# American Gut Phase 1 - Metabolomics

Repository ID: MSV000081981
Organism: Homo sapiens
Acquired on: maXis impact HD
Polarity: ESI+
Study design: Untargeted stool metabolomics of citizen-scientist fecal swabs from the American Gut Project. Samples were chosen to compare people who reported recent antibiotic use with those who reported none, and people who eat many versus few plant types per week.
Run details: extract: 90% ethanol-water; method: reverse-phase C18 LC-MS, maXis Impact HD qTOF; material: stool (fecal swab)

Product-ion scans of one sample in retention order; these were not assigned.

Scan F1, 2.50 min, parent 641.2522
89.0620 / 17.74
89.1207 / 1.10
90.0640 / 1.32
117.0925 / 1.10
133.0863 / 42.53
156.0111 / 16.52
177.1122 / 11.10
177.9767 / 1.10
178.1161 / 1.63
185.1291 / 1.13
187.1303 / 1.10
221.1413 / 2.51
271.0319 / 20.87
283.1796 / 2.26
327.1976 / 1.75
371.1430 / 1.35
371.2294 / 100.00
372.2266 / 13.72
373.2268 / 4.04
545.2198 / 1.13
579.0484 / 1.19
617.0256 / 1.16

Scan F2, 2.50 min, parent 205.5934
76.9218 / 3.74
100.9947 / 4.40
114.9619 / 3.74
119.0012 / 4.54
126.0287 / 4.67
126.0457 / 9.75
139.0536 / 25.76
140.0587 / 5.21
145.0186 / 15.49
148.0597 / 14.28
153.9789 / 4.94
156.0090 / 4.27
161.0658 / 64.20
163.0278 / 30.17
171.9854 / 7.21
181.0370 / 9.21
183.0801 / 100.00
184.0858 / 7.61
189.0457 / 12.01
189.9939 / 7.21
190.0399 / 5.61

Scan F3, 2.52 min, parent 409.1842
349.1830 / 10.80
350.1889 / 1.65
407.1895 / 100.00
409.1874 / 16.32

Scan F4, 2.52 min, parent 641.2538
87.9550 / 1.93
89.0598 / 14.44
133.0857 / 19.27
134.0909 / 2.34
156.0121 / 4.53
158.0069 / 2.19
177.1127 / 11.75
219.1065 / 1.88
221.1283 / 2.14
238.8449 / 1.83
271.0322 / 13.02
273.0292 / 1.98
277.0599 / 1.63
283.1739 / 1.78
311.1237 / 1.63
353.2133 / 2.54
371.2293 / 100.00
372.2318 / 14.65
373.2357 / 6.05
455.2520 / 2.34
514.9366 / 1.63
545.9033 / 1.63

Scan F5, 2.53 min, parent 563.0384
143.0804 / 4.11
153.0657 / 3.97
158.0284 / 3.97
253.1044 / 7.51
271.0318 / 13.32
292.9725 / 5.52
293.0146 / 100.00
294.0188 / 6.23
295.0084 / 12.61
312.7787 / 4.39
313.0230 / 4.53
393.6708 / 5.67
419.1111 / 4.25
429.0323 / 5.10
430.3948 / 5.38
450.8343 / 4.53
455.1385 / 5.81
481.2626 / 64.31
481.3046 / 5.52
482.2696 / 23.66
505.0637 / 5.24
536.8852 / 4.39

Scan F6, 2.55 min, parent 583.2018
85.1000 / 6.25
144.1015 / 4.94
240.0945 / 4.65
268.0602 / 7.27
276.1440 / 4.36
311.1823 / 4.65
371.1731 / 5.23
432.5114 / 4.50
434.2136 / 5.09
441.1396 / 5.09
463.2502 / 25.29
481.2590 / 4.80
482.2712 / 9.01
483.2202 / 7.42
483.2577 / 11.19
517.6664 / 4.80
539.0652 / 4.65
539.5021 / 5.52
546.2002 / 4.36
558.0219 / 5.38
568.6035 / 4.94
583.2030 / 100.00

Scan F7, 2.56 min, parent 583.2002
97.0985 / 3.53
177.1166 / 3.65
180.0395 / 3.53
202.0982 / 3.41
221.1261 / 4.00
241.0098 / 3.41
266.9439 / 3.06
289.6967 / 2.82
336.9361 / 4.82
371.1606 / 3.77
384.8669 / 3.18
420.0279 / 3.77
442.2183 / 2.82
463.2506 / 31.64
477.0561 / 3.65
481.2614 / 5.76
483.2675 / 2.94
495.1372 / 5.06
544.0361 / 3.41
581.1044 / 2.94
581.2327 / 2.94
583.2025 / 100.00

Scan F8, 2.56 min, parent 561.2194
133.0847 / 4.87
156.0117 / 5.93
160.1274 / 5.51
241.0842 / 6.35
270.9904 / 5.08
277.0306 / 8.90
282.8945 / 5.51
293.0106 / 20.56
304.9895 / 7.42
347.2409 / 7.63
387.0393 / 4.45
387.0921 / 6.14
397.1590 / 5.93
413.0683 / 6.99
446.8751 / 5.30
481.2614 / 100.00
482.2711 / 18.01
483.2661 / 5.08
484.9825 / 8.26
495.0793 / 7.84
521.5394 / 5.51
522.9064 / 5.72

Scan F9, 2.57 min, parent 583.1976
239.0916 / 5.38
247.1049 / 6.67
264.1029 / 7.31
276.1604 / 6.45
326.0860 / 5.59
331.1389 / 9.03
427.0633 / 8.82
448.0089 / 7.10
455.2427 / 6.67
463.2490 / 10.75
471.4314 / 6.24
481.2410 / 5.59
482.2598 / 7.53
483.2743 / 6.45
521.2059 / 6.24
538.9411 / 6.02
550.6771 / 6.24
561.1013 / 7.10
567.2811 / 14.40
570.2955 / 5.59
581.5695 / 6.67
583.2003 / 100.00

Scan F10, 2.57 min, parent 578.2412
151.0321 / 4.31
194.1635 / 4.14
228.1077 / 3.96
234.0491 / 4.83
305.0458 / 4.65
321.9858 / 5.86
335.0700 / 4.14
364.0106 / 4.83
375.2022 / 8.45
419.1502 / 6.21
433.9333 / 4.65
463.2599 / 5.00
481.2613 / 100.00
482.2666 / 34.30
483.2636 / 13.28
492.3383 / 5.86
495.2457 / 7.07
496.2667 / 4.14
499.0403 / 4.65
499.1898 / 5.69
501.0012 / 4.14
561.0073 / 4.31

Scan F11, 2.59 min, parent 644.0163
174.0052 / 12.50
286.9261 / 12.50
304.9435 / 14.28
340.9927 / 12.95
376.0378 / 16.97
388.9530 / 16.97
409.9151 / 15.62
447.0741 / 11.16
464.0299 / 13.39
479.8992 / 11.61
481.2637 / 50.00
529.1425 / 16.52
540.0038 / 10.72
568.1046 / 12.95
602.0384 / 11.16
602.4882 / 11.16
631.2729 / 19.20
640.3243 / 19.20
640.9911 / 11.61
641.2538 / 45.10
642.1706 / 13.39
644.0157 / 100.00

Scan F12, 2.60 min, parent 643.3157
89.0617 / 9.38
171.9305 / 11.26
227.1030 / 14.21
239.1013 / 10.99
249.1214 / 8.58
277.0807 / 6.97
346.9932 / 8.04
414.9697 / 9.38
477.0254 / 8.31
478.1228 / 8.04
481.2579 / 15.28
496.8138 / 6.70
504.0180 / 8.85
544.2306 / 6.97
554.1478 / 10.46
555.2782 / 10.19
569.6944 / 8.85
575.0107 / 7.24
640.9639 / 14.48
641.0410 / 11.26
641.2499 / 16.09
643.3184 / 100.00

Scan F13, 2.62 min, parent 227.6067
89.0613 / 3.83
122.0648 / 4.09
127.9247 / 7.16
139.0522 / 26.82
144.8185 / 6.77
145.0190 / 28.99
147.0789 / 3.70
161.0652 / 83.92
163.0284 / 49.70
174.0694 / 10.47
181.0359 / 12.90
183.0803 / 58.75
189.0440 / 30.79
196.0894 / 10.99
205.0929 / 100.00
207.0555 / 72.04
214.0450 / 3.70
225.0725 / 7.92

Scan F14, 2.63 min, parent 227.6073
86.1005 / 5.16
89.0600 / 14.44
119.0169 / 4.37
119.0408 / 7.15
122.8590 / 5.16
139.0522 / 15.36
145.0176 / 19.48
148.0548 / 7.15
161.0649 / 46.63
163.0277 / 18.80
174.0669 / 6.09
181.0372 / 12.19
182.0696 / 4.64
183.0782 / 57.22
186.9644 / 6.22
189.0432 / 24.24
196.0878 / 4.11
205.0466 / 4.37
205.0923 / 100.00
206.0250 / 5.56
207.0555 / 34.05
208.0605 / 9.54

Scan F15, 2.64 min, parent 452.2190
393.2094 / 51.45
394.2179 / 5.43
452.2182 / 100.00

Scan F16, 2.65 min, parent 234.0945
102.0134 / 9.14
126.0445 / 9.97
130.9808 / 10.25
147.0655 / 6.09
152.9442 / 8.31
159.0294 / 6.37
161.0638 / 29.91
163.0289 / 17.46
172.9069 / 6.93
181.0389 / 5.54
183.0815 / 41.82
184.0756 / 8.59
193.9219 / 4.71
203.0793 / 7.48
204.0187 / 8.86
205.0906 / 19.67
212.0856 / 6.37
212.9481 / 5.82
222.0204 / 10.25
231.0241 / 4.71
234.0954 / 100.00

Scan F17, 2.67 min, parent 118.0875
101.5324 / 8.22
115.0547 / 11.97
118.0868 / 100.00

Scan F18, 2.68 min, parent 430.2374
87.0459 / 4.57
89.0605 / 50.93
103.0408 / 17.46
103.0787 / 3.49
107.0698 / 4.23
121.1039 / 2.75
131.0688 / 5.71
133.0878 / 53.81
147.0658 / 5.44
175.0921 / 2.35
177.1145 / 21.96
189.0778 / 2.96
221.1478 / 2.55
222.2625 / 2.55
228.0465 / 2.42
236.1193 / 2.42
265.1603 / 4.16
279.1461 / 2.75
327.2003 / 5.58
371.2215 / 3.42
415.2534 / 100.00
416.2554 / 8.06

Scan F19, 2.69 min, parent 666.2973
177.1154 / 10.88
184.1252 / 6.90
198.9247 / 6.27
251.0904 / 11.09
267.1071 / 6.27
325.1925 / 7.53
329.9252 / 6.07
359.9523 / 5.86
416.1071 / 7.32
469.1985 / 6.27
475.0791 / 6.27
488.1109 / 10.25
503.3038 / 15.89
547.3810 / 8.16
569.3156 / 100.00
569.5947 / 7.53
570.3171 / 46.24
571.2680 / 6.70
571.3228 / 17.15
623.0295 / 6.90
663.2166 / 7.53
664.2898 / 6.07

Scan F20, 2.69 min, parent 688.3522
179.1205 / 33.65
193.0267 / 32.71
388.0147 / 22.43
390.0862 / 31.78
408.0034 / 21.50
413.0660 / 43.95
426.0740 / 29.92
493.8013 / 28.04
525.2248 / 27.11
525.2773 / 49.54
526.2942 / 51.42
545.0052 / 22.43
566.1694 / 30.86
577.1237 / 29.92
588.0228 / 30.86
597.0200 / 23.37
613.5264 / 23.37
616.9025 / 41.12
626.9240 / 31.78
627.0959 / 22.43
685.1772 / 23.37
685.2784 / 100.00

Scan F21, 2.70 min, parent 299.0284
89.0556 / 7.43
93.0323 / 9.29
116.0314 / 16.41
120.0458 / 29.71
131.0522 / 15.48
135.0765 / 6.50
136.0432 / 17.33
139.0587 / 8.98
147.1718 / 6.81
148.0482 / 13.62
149.0510 / 17.33
163.0408 / 6.81
179.1800 / 6.81
184.0055 / 10.22
187.0121 / 9.91
194.0219 / 7.12
212.9473 / 7.12
220.8628 / 7.12
236.9768 / 7.43
294.0572 / 8.05
297.1773 / 6.81
299.0296 / 100.00

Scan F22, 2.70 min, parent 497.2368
80.9463 / 1.30
137.0589 / 1.19
161.0017 / 1.61
170.0148 / 1.71
180.9969 / 1.19
214.0868 / 1.51
242.1577 / 2.02
255.0988 / 1.51
303.1548 / 1.51
327.0333 / 1.25
344.0672 / 2.34
398.3791 / 2.13
409.0006 / 1.87
430.9863 / 1.40
433.9892 / 1.56
435.2170 / 1.40
451.2043 / 2.13
452.2191 / 2.39
495.2428 / 60.69
495.3033 / 4.00
495.3589 / 1.45
497.2371 / 100.00

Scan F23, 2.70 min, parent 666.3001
133.0847 / 8.56
159.0361 / 5.13
175.0517 / 7.79
194.1008 / 6.65
259.0797 / 5.51
277.0955 / 9.70
308.0211 / 7.23
404.1170 / 5.32
414.1740 / 7.98
423.2212 / 6.84
432.9142 / 5.13
445.1280 / 6.27
468.1017 / 7.23
487.1696 / 7.60
558.1876 / 5.32
569.3113 / 100.00
570.3192 / 22.06
571.3133 / 9.50
615.2253 / 5.51
636.0638 / 7.60
663.2096 / 5.51
664.0179 / 5.70

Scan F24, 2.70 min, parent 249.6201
104.0925 / 9.61
120.0419 / 10.05
139.0514 / 11.57
145.0184 / 49.55
146.0238 / 12.23
152.0587 / 13.98
161.0646 / 70.10
163.0295 / 34.50
174.0722 / 18.77
181.0397 / 15.29
183.0795 / 60.26
187.0239 / 9.38
189.0412 / 24.90
192.0734 / 8.51
196.0889 / 12.01
205.0399 / 9.17
205.0931 / 28.61
207.0559 / 70.10
218.0936 / 9.17
220.0916 / 8.95
227.1054 / 100.00
233.0700 / 62.20

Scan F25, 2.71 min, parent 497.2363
157.0615 / 0.98
157.1205 / 0.77
189.0491 / 1.43
220.0621 / 1.29
231.0860 / 1.50
261.1109 / 1.57
282.1286 / 1.01
287.1617 / 0.94
363.1694 / 2.19
383.1895 / 0.94
393.1530 / 0.84
393.2208 / 0.87
401.0079 / 0.91
401.0774 / 0.77
419.2204 / 1.64
449.9976 / 0.87
451.0689 / 0.84
480.5168 / 1.46
495.1696 / 1.32
495.2415 / 74.56
495.5276 / 1.15
497.2365 / 100.00

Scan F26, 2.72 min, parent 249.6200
89.0610 / 9.00
100.9958 / 6.61
139.0556 / 7.18
145.0175 / 32.70
161.0657 / 36.69
163.0295 / 46.59
167.0229 / 4.90
174.0738 / 19.70
181.0408 / 11.05
182.0671 / 5.35
183.0779 / 29.05
189.0448 / 39.52
205.0368 / 5.24
205.0917 / 54.44
207.0546 / 45.56
209.0706 / 5.92
218.1008 / 6.95
225.0628 / 5.35
227.0487 / 5.92
227.1051 / 100.00
228.1102 / 9.11
233.0695 / 47.14

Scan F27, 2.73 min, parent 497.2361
419.2214 / 1.36
437.2369 / 9.87
438.2349 / 2.20
495.2414 / 100.00
497.2366 / 44.46

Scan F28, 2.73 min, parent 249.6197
100.9118 / 7.55
124.9958 / 4.56
125.0381 / 4.82
139.0520 / 17.19
145.0182 / 19.27
152.0634 / 10.28
161.0115 / 8.72
161.0657 / 31.37
163.0299 / 14.58
163.0600 / 4.95
174.0727 / 22.26
181.0389 / 9.64
183.0789 / 21.61
189.0450 / 21.73
196.0860 / 6.64
197.1004 / 7.16
205.0908 / 35.66
207.0563 / 58.58
225.0655 / 8.20
227.1037 / 100.00
228.1086 / 8.07
233.0688 / 28.64

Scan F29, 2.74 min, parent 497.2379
437.2356 / 10.38
438.2410 / 1.68
495.2411 / 100.00
497.2380 / 11.75

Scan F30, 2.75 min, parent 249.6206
86.0127 / 13.19
89.0609 / 17.01
130.9710 / 11.46
145.0170 / 18.06
146.0254 / 14.59
148.0102 / 10.42
159.1736 / 13.54
161.0664 / 63.88
162.0153 / 10.76
163.0319 / 22.22
168.9238 / 10.07
173.1102 / 11.80
174.0746 / 22.91
183.0795 / 24.65
189.0394 / 23.96
205.0899 / 21.53
207.0539 / 56.94
209.0658 / 11.46
223.0512 / 14.93
227.1037 / 100.00
228.1056 / 15.97
233.0749 / 34.38

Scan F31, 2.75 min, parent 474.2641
87.0447 / 2.52
89.0609 / 34.74
90.0641 / 1.22
103.0403 / 6.11
131.0691 / 1.86
133.0865 / 41.89
134.0881 / 1.64
147.0659 / 2.55
175.0944 / 1.19
177.1126 / 20.65
221.1391 / 7.60
239.1489 / 1.03
265.1652 / 3.18
283.1742 / 1.19
309.1884 / 1.65
327.2020 / 1.66
353.2163 / 1.53
371.2257 / 3.25
415.2565 / 3.75
459.2802 / 100.00
460.2838 / 13.70
474.2634 / 1.45

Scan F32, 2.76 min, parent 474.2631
87.0459 / 3.43
89.0608 / 41.19
103.0399 / 9.61
131.0710 / 1.77
133.0864 / 39.84
134.0895 / 2.30
147.0662 / 2.64
175.0983 / 2.82
177.1125 / 17.29
221.1387 / 6.25
235.1171 / 1.78
239.1512 / 1.82
265.1624 / 2.57
283.1734 / 1.32
309.1925 / 2.04
353.2169 / 1.50
371.2240 / 2.23
415.2486 / 3.39
459.2799 / 100.00
460.2849 / 13.90
461.2852 / 1.33
474.2642 / 2.13

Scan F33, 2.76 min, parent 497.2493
437.2350 / 12.22
438.2379 / 2.25
495.1539 / 1.98
495.2414 / 100.00

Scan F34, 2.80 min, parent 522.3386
87.0452 / 3.55
89.0608 / 47.58
90.0640 / 2.26
131.0698 / 1.84
133.0865 / 45.78
134.0891 / 2.07
177.1128 / 21.00
178.1156 / 1.51
221.1391 / 8.28
265.1663 / 3.28
271.1303 / 1.74
283.1751 / 1.98
309.1906 / 2.79
327.2008 / 1.42
353.2186 / 1.83
415.2550 / 2.34
459.2792 / 2.95
503.3066 / 100.00
504.3096 / 23.99
505.3129 / 4.90
520.3328 / 88.72
522.3391 / 5.51

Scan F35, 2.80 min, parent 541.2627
148.1149 / 1.14
162.9902 / 1.57
216.7450 / 1.17
221.1528 / 1.32
285.0218 / 1.06
287.0122 / 0.99
289.0896 / 1.28
301.1281 / 1.57
302.1440 / 1.14
375.0071 / 1.61
387.1419 / 1.43
400.0086 / 0.99
437.2298 / 1.50
445.1312 / 1.28
445.3839 / 1.35
448.1681 / 1.17
476.0135 / 1.46
495.2334 / 1.50
504.9935 / 1.65
539.2696 / 45.80
539.6229 / 1.21
541.2637 / 100.00

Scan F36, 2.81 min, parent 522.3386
87.0452 / 2.42
89.0607 / 44.41
90.0644 / 1.62
131.0701 / 1.97
133.0868 / 46.09
134.0893 / 3.44
175.0974 / 1.74
177.1128 / 21.00
178.1160 / 1.85
221.1383 / 6.28
265.1646 / 3.96
309.1894 / 3.56
327.2024 / 1.42
353.2147 / 1.53
397.2413 / 1.48
415.2526 / 2.41
459.2814 / 2.60
503.3064 / 100.00
504.3100 / 19.85
505.3120 / 4.77
520.3326 / 89.70
522.3387 / 5.75

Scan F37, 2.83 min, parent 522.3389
87.0449 / 3.77
89.0608 / 43.19
90.0656 / 1.69
131.0709 / 2.25
133.0867 / 48.19
134.0894 / 4.84
175.0979 / 1.47
177.1127 / 23.45
178.1155 / 2.15
221.1382 / 6.67
265.1649 / 4.13
283.1769 / 1.31
309.1904 / 2.98
327.1998 / 1.26
353.2178 / 2.28
415.2513 / 2.05
459.2784 / 2.58
503.3063 / 100.00
504.3092 / 24.93
505.3122 / 6.02
520.3327 / 97.56
522.3398 / 4.73

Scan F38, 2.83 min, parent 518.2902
87.0449 / 3.99
89.0607 / 47.00
90.0648 / 1.76
103.0394 / 4.17
131.0717 / 2.17
133.0865 / 43.80
134.0910 / 1.97
175.0971 / 1.82
177.1126 / 19.02
178.1148 / 1.18
221.1390 / 5.83
235.1159 / 1.63
265.1651 / 2.85
283.1758 / 1.66
309.1912 / 2.93
353.2141 / 1.34
371.2339 / 1.13
415.2551 / 1.77
459.2788 / 2.49
485.2907 / 1.29
503.3065 / 100.00
504.3095 / 15.14

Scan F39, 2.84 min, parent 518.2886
87.0446 / 3.82
89.0610 / 44.36
103.0399 / 7.09
131.0703 / 2.93
133.0870 / 41.36
134.0908 / 2.51
147.0663 / 2.21
175.0948 / 2.52
177.1128 / 22.89
178.1151 / 1.68
219.1233 / 1.48
221.1386 / 7.76
235.1176 / 1.82
239.1556 / 1.35
265.1662 / 4.51
283.1722 / 1.39
353.2181 / 2.10
415.2514 / 1.62
459.2773 / 2.39
503.3055 / 100.00
504.3106 / 16.00
518.2915 / 1.48

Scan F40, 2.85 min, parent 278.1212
118.0700 / 7.02
120.9613 / 7.27
130.0861 / 10.03
136.0919 / 8.52
146.0398 / 23.80
147.0365 / 10.53
147.1168 / 7.02
161.0648 / 8.27
174.0724 / 6.77
177.0431 / 6.77
181.0671 / 9.27
183.0781 / 31.57
202.8575 / 8.02
221.0754 / 7.27
225.0977 / 8.77
227.1105 / 19.04
228.0564 / 7.77
228.1072 / 7.52
229.9842 / 8.27
233.0660 / 14.28
249.1226 / 7.27
278.1219 / 100.00

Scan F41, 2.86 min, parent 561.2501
89.0607 / 80.13
133.0862 / 54.79
149.0133 / 7.65
151.0356 / 6.94
177.1136 / 20.81
286.1355 / 9.33
338.2114 / 7.18
379.8203 / 10.28
387.8369 / 7.65
401.1214 / 8.37
406.7710 / 6.70
412.8336 / 7.89
439.0644 / 7.18
460.0948 / 7.65
485.2995 / 7.42
537.9745 / 7.18
541.2545 / 6.70
543.3050 / 9.81
547.3337 / 90.43
548.3438 / 16.75
558.2504 / 7.42
561.2474 / 100.00

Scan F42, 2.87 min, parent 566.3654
87.0455 / 1.96
89.0609 / 25.29
90.0650 / 1.06
131.0721 / 1.73
133.0868 / 26.27
134.0907 / 2.24
177.1132 / 12.61
178.1155 / 1.30
221.1388 / 4.27
265.1641 / 2.13
309.1914 / 1.92
353.2180 / 1.84
397.2457 / 1.05
459.2808 / 1.54
503.3076 / 1.70
547.3333 / 64.40
548.3368 / 16.67
549.3365 / 3.75
564.3593 / 100.00
566.3652 / 5.60

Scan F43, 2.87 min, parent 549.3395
87.0453 / 7.86
89.0606 / 73.93
90.0638 / 4.33
107.0733 / 2.25
131.0704 / 5.17
133.0868 / 90.62
134.0894 / 4.64
175.0953 / 4.34
177.1125 / 50.78
178.1178 / 5.03
219.1243 / 2.76
221.1389 / 14.49
222.1458 / 2.25
265.1666 / 7.03
283.1746 / 3.66
309.1902 / 7.05
327.2018 / 2.05
353.2159 / 6.79
397.2371 / 2.31
459.2793 / 2.64
503.3068 / 3.12
547.3329 / 100.00

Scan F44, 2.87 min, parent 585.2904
104.9605 / 1.38
140.0735 / 1.72
186.9639 / 1.72
189.1239 / 1.67
242.9012 / 1.61
250.0355 / 1.78
326.9057 / 1.78
331.0298 / 1.44
397.0809 / 1.67
432.9486 / 2.01
456.1046 / 2.13
467.0750 / 2.01
474.9409 / 1.38
481.5445 / 1.67
495.2094 / 1.72
504.5623 / 1.38
515.1569 / 2.53
529.9573 / 1.84
541.2514 / 1.67
583.2917 / 34.99
583.7892 / 1.38
585.2925 / 100.00

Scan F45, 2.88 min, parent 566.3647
87.0449 / 2.05
89.0607 / 23.83
90.0641 / 1.19
131.0712 / 1.44
133.0868 / 26.10
134.0899 / 1.32
177.1127 / 12.52
178.1170 / 1.19
221.1387 / 4.31
265.1646 / 2.27
309.1903 / 1.93
353.2196 / 1.33
397.2429 / 1.27
459.2773 / 1.07
503.3055 / 1.45
547.3325 / 60.89
548.3354 / 16.04
549.3384 / 4.06
564.3590 / 100.00
566.3653 / 5.88

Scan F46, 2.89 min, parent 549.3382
87.0450 / 9.12
89.0608 / 80.76
90.0644 / 3.84
131.0714 / 6.98
133.0867 / 90.67
134.0903 / 5.37
175.0966 / 5.27
177.1124 / 53.32
178.1152 / 4.65
221.1389 / 17.20
265.1643 / 9.10
283.1756 / 2.72
309.1922 / 6.71
327.2021 / 3.10
353.2182 / 5.77
371.2269 / 2.78
397.2476 / 3.11
415.2553 / 3.69
459.2784 / 3.11
503.3047 / 6.29
547.3332 / 100.00
549.3411 / 5.69

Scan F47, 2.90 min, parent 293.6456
89.0616 / 11.91
117.0406 / 14.34
145.0206 / 8.46
161.0693 / 31.26
163.0312 / 31.61
174.0726 / 32.98
183.0787 / 24.36
189.0433 / 40.25
196.0892 / 27.29
205.0910 / 19.87
207.0545 / 55.61
218.1010 / 41.96
225.0654 / 11.57
227.1037 / 18.48
233.0718 / 51.80
240.1122 / 8.81
249.1176 / 23.31
251.0816 / 49.57
259.0811 / 8.81
271.1335 / 100.00
277.0963 / 42.31
291.1060 / 8.81

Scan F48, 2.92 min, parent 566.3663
87.0453 / 4.32
89.0607 / 33.37
90.0629 / 1.27
131.0707 / 1.40
133.0863 / 39.45
134.0893 / 3.05
175.0964 / 1.94
177.1130 / 15.66
178.1151 / 1.12
221.1395 / 4.79
265.1659 / 3.55
283.1776 / 1.25
309.1938 / 1.94
353.2203 / 2.44
397.2431 / 1.05
503.3103 / 1.86
547.3334 / 62.94
548.3358 / 16.52
549.3339 / 3.54
564.3594 / 100.00
566.3655 / 5.42

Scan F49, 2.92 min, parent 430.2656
87.0460 / 100.00
89.0609 / 13.21
117.0737 / 7.34
133.0856 / 28.61
208.0533 / 8.31
219.1235 / 36.91
242.1384 / 7.09
263.1536 / 8.07
264.1550 / 6.85
277.1071 / 6.60
307.0731 / 7.58
316.9902 / 7.58
341.0765 / 6.60
348.9859 / 6.85
362.0719 / 9.53
369.9035 / 7.09
402.3066 / 9.29
413.1078 / 10.76
413.2358 / 98.54
414.2444 / 25.68
415.2421 / 6.60
430.2657 / 44.26

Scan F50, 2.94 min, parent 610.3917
87.0448 / 2.15
89.0610 / 28.91
90.0627 / 1.36
131.0726 / 1.18
133.0864 / 32.15
134.0886 / 1.77
175.0964 / 1.87
177.1138 / 12.59
221.1394 / 3.71
265.1651 / 1.50
309.1903 / 1.67
397.2447 / 1.44
591.3576 / 43.85
592.3616 / 10.83
593.3635 / 2.78
608.2894 / 1.43
608.3847 / 100.00
610.3926 / 6.25

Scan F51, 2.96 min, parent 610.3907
87.0450 / 2.99
89.0609 / 27.95
131.0701 / 1.50
133.0865 / 28.08
134.0898 / 2.34
175.0982 / 1.47
177.1129 / 11.96
221.1387 / 3.05
265.1640 / 1.68
309.1908 / 1.25
353.2164 / 1.21
547.3350 / 1.26
591.3587 / 43.48
592.3608 / 11.85
593.3633 / 3.16
608.3851 / 100.00
610.3910 / 6.10

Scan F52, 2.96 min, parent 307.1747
89.0610 / 100.00
92.0632 / 10.28
128.0609 / 6.02
133.0860 / 54.88
134.0877 / 6.77
144.0768 / 62.40
147.0491 / 6.77
166.0897 / 29.57
167.8756 / 6.52
173.0787 / 9.52
175.0900 / 10.53
177.1132 / 47.36
188.1047 / 19.54
193.0583 / 7.52
210.1210 / 13.54
219.0807 / 10.03
221.1441 / 18.30
239.1472 / 7.27
246.8979 / 6.52
274.0566 / 10.03
283.1815 / 7.27
303.0825 / 11.53

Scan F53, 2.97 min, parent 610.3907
87.0451 / 2.85
89.0607 / 28.22
90.0639 / 1.03
131.0718 / 1.90
133.0866 / 29.05
134.0901 / 1.84
175.0967 / 1.40
177.1135 / 12.30
221.1383 / 3.77
265.1652 / 1.82
309.1921 / 1.10
353.2154 / 1.15
485.2937 / 1.06
547.3301 / 1.12
591.3594 / 43.43
592.3624 / 11.09
593.3657 / 1.95
608.3853 / 100.00
610.3913 / 6.01

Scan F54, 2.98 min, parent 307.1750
89.0606 / 51.86
133.0861 / 24.44
144.0795 / 100.00
151.0990 / 13.71
166.0878 / 15.19
175.0889 / 18.88
177.1131 / 55.18
188.1008 / 43.33
188.2392 / 10.74
189.0392 / 10.74
191.0748 / 10.00
198.0933 / 10.74
206.9257 / 9.63
217.0928 / 15.93
218.9859 / 9.63
221.1405 / 9.63
229.9653 / 9.63
247.0865 / 14.82
252.1153 / 13.33
269.0617 / 14.07
283.1733 / 10.37
305.1548 / 10.37

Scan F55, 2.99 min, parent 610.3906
87.0449 / 2.27
89.0608 / 27.93
90.0646 / 1.55
133.0869 / 28.98
134.0911 / 2.55
175.0966 / 1.03
177.1123 / 12.52
221.1400 / 1.99
265.1667 / 1.31
309.1928 / 1.39
353.2193 / 1.18
503.3091 / 1.21
591.3588 / 47.07
592.3629 / 11.24
593.3640 / 3.24
608.3855 / 100.00
610.3903 / 6.88

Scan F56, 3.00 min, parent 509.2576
89.0581 / 5.51
109.0646 / 5.51
132.9966 / 5.84
165.0190 / 4.01
186.0722 / 5.51
219.0923 / 4.34
250.9780 / 4.17
261.1307 / 4.01
268.0659 / 4.51
275.1617 / 4.68
298.8783 / 6.51
321.0745 / 4.17
343.9716 / 4.34
351.0768 / 4.01
351.9389 / 7.51
353.2209 / 4.34
392.1292 / 4.17
454.5312 / 5.51
459.2771 / 5.51
501.2276 / 4.34
507.2484 / 8.85
509.2602 / 100.00

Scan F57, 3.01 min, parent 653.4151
87.0454 / 7.97
89.0607 / 61.27
90.0643 / 3.03
91.0669 / 1.78
131.0728 / 6.37
133.0867 / 59.30
134.0916 / 3.90
175.0992 / 5.29
177.1123 / 24.52
178.1165 / 4.48
221.1397 / 5.56
265.1632 / 3.57
309.1862 / 2.03
327.2094 / 2.08
353.2094 / 2.22
397.2482 / 1.85
591.3621 / 1.87
635.2896 / 2.39
635.3854 / 85.07
636.3873 / 25.44
637.3983 / 6.16
653.4144 / 100.00

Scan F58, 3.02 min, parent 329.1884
80.0610 / 6.20
89.0607 / 100.00
90.0651 / 9.08
90.9751 / 4.54
124.0815 / 9.38
133.0879 / 65.53
134.0623 / 4.84
134.0912 / 11.19
142.0901 / 5.14
144.0761 / 59.62
166.0897 / 28.91
177.1113 / 24.82
188.1015 / 35.86
198.9570 / 4.54
210.1151 / 7.42
221.1406 / 11.80
244.1635 / 4.99
251.0800 / 5.29
261.1352 / 4.54
265.0207 / 5.14
265.1637 / 11.04
329.1859 / 9.53

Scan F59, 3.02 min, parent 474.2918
81.0725 / 6.85
87.0448 / 100.00
88.0471 / 7.28
89.0610 / 59.77
91.0638 / 6.21
110.1065 / 7.71
133.0850 / 26.34
143.1187 / 8.78
153.0334 / 5.78
177.1136 / 19.48
195.0610 / 7.92
219.1234 / 6.85
229.9251 / 6.85
253.0364 / 6.85
309.0515 / 7.50
337.1671 / 6.00
342.2021 / 8.35
427.8105 / 6.21
457.2622 / 86.08
458.2702 / 17.99
459.2762 / 9.21
474.2937 / 75.59

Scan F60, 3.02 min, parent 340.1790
89.0604 / 5.32
133.0565 / 1.08
133.0901 / 2.71
141.0365 / 0.98
144.0769 / 1.76
176.0690 / 1.08
188.1007 / 1.06
192.9737 / 1.00
193.0560 / 0.95
199.0924 / 0.95
211.1191 / 1.03
233.0997 / 0.95
255.1400 / 1.06
317.1513 / 1.55
324.1105 / 0.95
328.1274 / 1.19
337.1731 / 1.30
337.6729 / 4.12
338.1686 / 6.05
338.3577 / 0.95
338.6765 / 2.41
340.1790 / 100.00
